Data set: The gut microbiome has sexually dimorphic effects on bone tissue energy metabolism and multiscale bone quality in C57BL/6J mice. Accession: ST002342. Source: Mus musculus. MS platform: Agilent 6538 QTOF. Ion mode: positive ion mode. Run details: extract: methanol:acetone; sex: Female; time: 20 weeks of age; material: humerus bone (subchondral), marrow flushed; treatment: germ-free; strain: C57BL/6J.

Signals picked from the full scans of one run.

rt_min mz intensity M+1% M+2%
6.09 788.602 2.0e4 39 -
6.12 780.546 2.7e4 55 -
6.14 760.572 1.5e5 47 17
6.14 758.560 1.4e5 45 -
6.14 744.582 1.1e4 - -
6.16 732.542 3.8e4 41 -
6.16 756.540 2.7e4 42 -
6.16 746.596 1.5e4 - -
6.18 734.557 1.0e5 42 11
6.21 124.082 1.1e6 - -
6.21 706.534 1.7e4 43 -
6.21 720.580 1.5e4 - -
6.32 538.293 4.5e4 55 -
6.52 210.013 1.0e4 - -
6.55 560.300 5.7e4 53 -
6.55 557.825 1.1e4 44 -
6.57 813.673 1.6e4 41 -
6.66 731.601 1.1e4 53 -
6.71 703.569 4.6e4 45 -
6.71 725.546 1.1e4 52 -
6.73 278.074 2.2e4 16 -
6.73 126.961 1.2e4 - -
6.75 582.319 5.4e4 56 -
6.75 579.838 1.1e4 - -
6.77 124.963 2.3e4 - -
6.80 131.927 3.3e4 8 -
6.82 100.953 4.2e4 - -
6.89 480.338 1.5e4 - -
6.91 568.330 7.5e5 31 -
6.91 590.311 1.9e5 32 11
6.91 622.249 1.2e4 - -
6.91 302.626 1.1e4 - -
6.93 570.346 7.7e4 21 -
6.93 606.286 2.1e4 44 -
6.93 184.070 1.9e4 - -
6.93 311.628 1.6e4 - -
6.93 240.095 1.3e4 - -
6.96 524.361 2.4e5 28 5
6.96 544.330 1.6e5 30 -
6.96 546.344 8.4e4 27 -
6.96 604.326 5.7e4 50 -
6.96 566.317 3.3e4 38 -
6.96 601.850 1.7e4 58 -
6.96 612.312 1.4e4 53 -
6.98 522.348 1.6e5 29 -
7.00 520.331 1.4e5 28 -
7.00 542.311 3.6e4 33 -
7.00 314.027 1.4e4 - -
7.02 496.331 7.4e5 26 4
7.02 518.318 2.0e5 30 -
7.02 104.104 1.0e5 6 -
7.02 312.021 3.9e4 - -
7.02 534.291 1.9e4 - -
7.02 586.228 1.0e4 - -
7.05 494.319 2.6e4 - -
7.05 267.642 2.5e4 32 -
7.11 508.366 2.9e4 - -
7.11 468.303 1.6e4 - -
7.11 175.113 1.4e4 - -
7.16 626.342 5.3e4 51 -
7.16 482.353 4.4e4 25 -
7.16 133.924 1.7e4 - -
7.16 623.864 1.5e4 59 -
7.16 220.100 1.5e4 - -
7.16 425.224 1.1e4 - -
7.16 634.331 1.0e4 62 -
7.25 118.907 1.2e4 - -
7.34 648.352 4.5e4 64 -
7.34 439.900 1.9e4 70 -
7.36 645.875 1.4e4 69 -
7.55 670.365 3.9e4 75 -
7.55 454.572 3.2e4 61 -
7.55 667.891 1.4e4 68 -
7.68 110.067 4.5e4 - -
7.73 469.252 4.2e4 65 -
7.73 692.378 3.6e4 65 -
7.73 689.901 1.3e4 58 -
7.73 214.915 1.3e4 - -
7.86 122.961 8.6e4 - -
7.89 188.914 1.6e4 - -
7.91 483.927 4.9e4 69 -
7.91 714.394 3.0e4 66 -
7.91 482.269 1.0e4 90 -
7.93 711.915 1.2e4 75 -
8.09 498.604 5.4e4 72 -
8.09 736.406 2.5e4 74 -
8.09 496.951 1.7e4 62 -
8.11 138.101 2.7e4 15 -
8.11 733.926 1.0e4 - -
8.14 109.940 8.5e4 - -
8.27 101.948 6.2e4 - -
8.27 513.279 5.6e4 83 -
8.27 511.625 1.7e4 89 -
8.27 758.416 1.7e4 79 -
8.45 527.951 6.3e4 76 -
8.45 526.298 1.9e4 80 -
8.45 780.430 1.3e4 64 -
8.45 533.278 1.1e4 76 -
8.61 113.961 1.2e4 - -
8.63 542.627 5.7e4 77 -
8.63 540.975 2.0e4 85 -
8.79 557.299 4.9e4 91 -
8.79 555.650 1.8e4 77 -
8.95 570.322 1.8e4 76 -
8.98 571.976 4.4e4 83 -
9.00 572.641 1.7e4 - -
9.11 584.999 1.4e4 91 -
9.13 586.649 3.5e4 82 -
9.25 104.104 6.6e4 7 -
9.25 258.107 2.7e4 13 -
9.25 118.919 1.4e4 - -
9.29 601.329 2.4e4 104 -
9.29 599.676 1.0e4 97 -
9.41 136.927 1.2e4 - -
9.45 616.001 1.9e4 95 -
9.45 614.354 1.1e4 81 -
9.52 138.097 2.0e4 - -
9.61 630.675 1.5e4 - -
10.52 138.101 1.6e4 - -
10.84 138.097 1.5e4 11 -
11.11 138.101 1.6e4 - -
11.15 138.097 1.4e4 - -
11.68 138.101 1.2e4 - -
11.93 138.101 1.2e4 - -
12.27 138.101 1.0e4 - -
12.79 138.097 1.0e4 - -
17.97 113.006 1.1e4 - -
18.06 106.001 7.0e4 - -
18.26 194.932 1.1e4 - -
18.69 104.005 3.2e4 5 -
18.71 109.940 1.1e5 - -
18.74 122.961 1.1e5 8 -
18.74 131.999 2.2e4 - -
18.74 141.953 1.1e4 - -
18.94 113.961 1.6e4 - -
19.12 112.954 1.4e4 - -
22.10 107.965 5.0e4 - -
22.17 147.087 1.1e4 - -
22.19 124.082 1.7e6 8 -
22.21 138.101 2.0e5 8 -
22.26 152.115 2.8e4 12 -
22.26 166.128 2.0e4 15 -
22.35 118.120 1.1e4 - -
22.37 217.103 1.3e4 12 -
22.44 243.936 1.4e4 - -
22.53 284.326 1.6e4 30 -
22.53 139.100 1.1e4 - -
22.62 200.950 1.2e4 - -
22.73 362.924 1.2e4 - -
22.76 217.103 1.1e4 - -
22.87 216.918 2.6e4 - -
22.89 200.950 1.4e4 - -
23.41 138.101 5.1e4 - -
23.46 608.866 1.2e4 - -
23.51 702.850 1.7e4 17 -
23.57 137.106 1.7e4 - -
23.85 702.850 1.4e4 - -
24.14 362.917 1.7e4 - -
24.35 138.097 2.8e4 - -
